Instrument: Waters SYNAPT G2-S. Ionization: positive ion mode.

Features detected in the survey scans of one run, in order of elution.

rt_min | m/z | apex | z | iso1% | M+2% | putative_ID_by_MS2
13.89 | 747.604 | 6.5e2 | - | - | - |
13.89 | 924.710 | 6.0e2 | - | - | - |
13.89 | 696.571 | 6.0e2 | - | - | - |
13.89 | 927.673 | 5.9e2 | - | - | - |
13.89 | 326.214 | 5.7e2 | - | - | - |
13.89 | 667.639 | 5.6e2 | - | - | - |
13.89 | 293.209 | 5.6e2 | - | - | - |
13.89 | 477.354 | 5.5e2 | - | - | - |
13.89 | 991.700 | 5.3e2 | - | - | - |
13.89 | 987.688 | 4.8e2 | - | - | - |
13.92 | 149.082 | 1.8e3 | - | - | - |
13.92 | 785.579 | 1.5e3 | - | - | - |
13.92 | 190.108 | 1.4e3 | - | - | - |
13.92 | 610.178 | 1.2e3 | - | - | - |
13.92 | 789.568 | 1.2e3 | - | - | - |
13.92 | 618.615 | 9.5e2 | - | - | - |
13.92 | 883.697 | 8.3e2 | - | - | - |
13.92 | 643.523 | 6.9e2 | - | - | - |
13.92 | 769.543 | 5.5e2 | - | - | - |
13.92 | 573.483 | 5.4e2 | - | - | - |
13.92 | 795.603 | 5.0e2 | - | - | - |
13.92 | 441.318 | 4.8e2 | - | - | - |
13.96 | 313.272 | 1.1e3 | - | - | - |
13.96 | 899.692 | 9.7e2 | - | - | - |
13.96 | 968.712 | 9.5e2 | - | - | - |
13.96 | 983.705 | 8.5e2 | - | - | - |
13.96 | 704.557 | 7.2e2 | - | - | - |
13.96 | 770.596 | 5.9e2 | - | - | - |
13.96 | 949.711 | 5.5e2 | - | - | - |
13.96 | 635.484 | 5.2e2 | - | - | - |
13.96 | 675.519 | 5.1e2 | - | - | - |
13.96 | 983.652 | 4.9e2 | - | - | - |
13.99 | 967.693 | 1.6e3 | - | - | - |
13.99 | 467.370 | 1.1e3 | - | - | - |
13.99 | 949.693 | 8.2e2 | - | - | - |
13.99 | 726.532 | 6.1e2 | - | - | - |
13.99 | 935.726 | 6.1e2 | 1 | 87 | - |
13.99 | 885.715 | 6.1e2 | - | - | - |
13.99 | 915.690 | 5.6e2 | - | - | - |
13.99 | 612.178 | 5.3e2 | - | - | - |
13.99 | 808.660 | 5.0e2 | - | - | - |
13.99 | 973.696 | 4.9e2 | - | - | - |
14.02 | 576.503 | 1.8e3 | - | - | - |
14.02 | 339.288 | 1.7e3 | - | - | - |
14.02 | 939.653 | 1.3e3 | - | - | - |
14.02 | 610.183 | 1.1e3 | - | - | - |
14.02 | 828.578 | 8.1e2 | - | - | - |
14.02 | 979.662 | 7.5e2 | - | - | - |
14.02 | 788.609 | 7.5e2 | - | - | - |
14.02 | 710.588 | 7.2e2 | - | - | - |
14.02 | 723.586 | 7.0e2 | - | - | - |
14.02 | 913.673 | 6.9e2 | - | - | - |
14.02 | 788.547 | 6.7e2 | - | - | - |
14.02 | 985.691 | 6.6e2 | - | - | - |
14.02 | 771.604 | 6.4e2 | - | - | - |
14.02 | 997.658 | 6.4e2 | - | - | - |
14.02 | 589.480 | 6.2e2 | - | - | - |
14.02 | 799.543 | 6.1e2 | - | - | - |
14.02 | 975.677 | 4.9e2 | - | - | - |
14.06 | 632.630 | 8.3e3 | 1 | 40 | 15 | Cer 42:1;O2, C42H83NO3 [M+H-H2O]+
14.06 | 577.515 | 6.5e3 | 1 | 37 | - |
14.06 | 549.485 | 2.2e3 | - | - | - |
14.06 | 724.620 | 9.6e2 | - | - | - |
14.06 | 716.490 | 9.5e2 | - | - | - |
14.06 | 881.678 | 8.7e2 | - | - | - |
14.06 | 928.686 | 8.5e2 | - | - | - |
14.06 | 959.708 | 7.4e2 | - | - | - |
14.06 | 783.550 | 6.9e2 | - | - | - |
14.06 | 979.676 | 6.8e2 | - | - | - |
14.06 | 724.600 | 6.8e2 | - | - | - |
14.06 | 802.567 | 6.7e2 | - | - | - |
14.06 | 636.552 | 6.2e2 | - | - | - |
14.06 | 691.515 | 6.1e2 | - | - | - |
14.06 | 951.626 | 5.9e2 | - | - | - |
14.06 | 858.633 | 5.8e2 | - | - | - |
14.06 | 851.576 | 5.7e2 | - | - | - |
14.06 | 465.354 | 5.6e2 | - | - | - |
14.06 | 969.661 | 5.2e2 | - | - | - |
14.06 | 722.558 | 5.0e2 | - | - | - |
14.06 | 680.566 | 4.9e2 | - | - | - |
14.11 | 811.596 | 1.2e3 | - | - | - |
14.11 | 673.629 | 1.1e3 | - | - | - |
14.11 | 831.573 | 1.1e3 | - | - | - |
14.11 | 736.603 | 8.9e2 | - | - | - |
14.11 | 786.581 | 8.7e2 | - | - | - |
14.11 | 691.503 | 8.0e2 | - | - | - |
14.11 | 765.639 | 7.0e2 | - | - | - |
14.11 | 811.544 | 6.6e2 | - | - | - |
14.11 | 855.663 | 5.7e2 | - | - | - |
14.11 | 631.487 | 5.5e2 | - | - | - |
14.11 | 1025.705 | 5.4e2 | - | - | - |
14.15 | 694.557 | 1.1e3 | - | - | - |
14.15 | 759.551 | 1.1e3 | - | - | - |
14.15 | 782.646 | 1.0e3 | - | - | - |
14.15 | 859.599 | 1.0e3 | - | - | - |
14.15 | 758.536 | 9.9e2 | - | - | - |
14.15 | 787.545 | 9.6e2 | - | - | - |
14.15 | 805.552 | 9.1e2 | - | - | - |
14.15 | 720.578 | 8.4e2 | - | - | - |
14.15 | 929.687 | 8.0e2 | - | - | - |
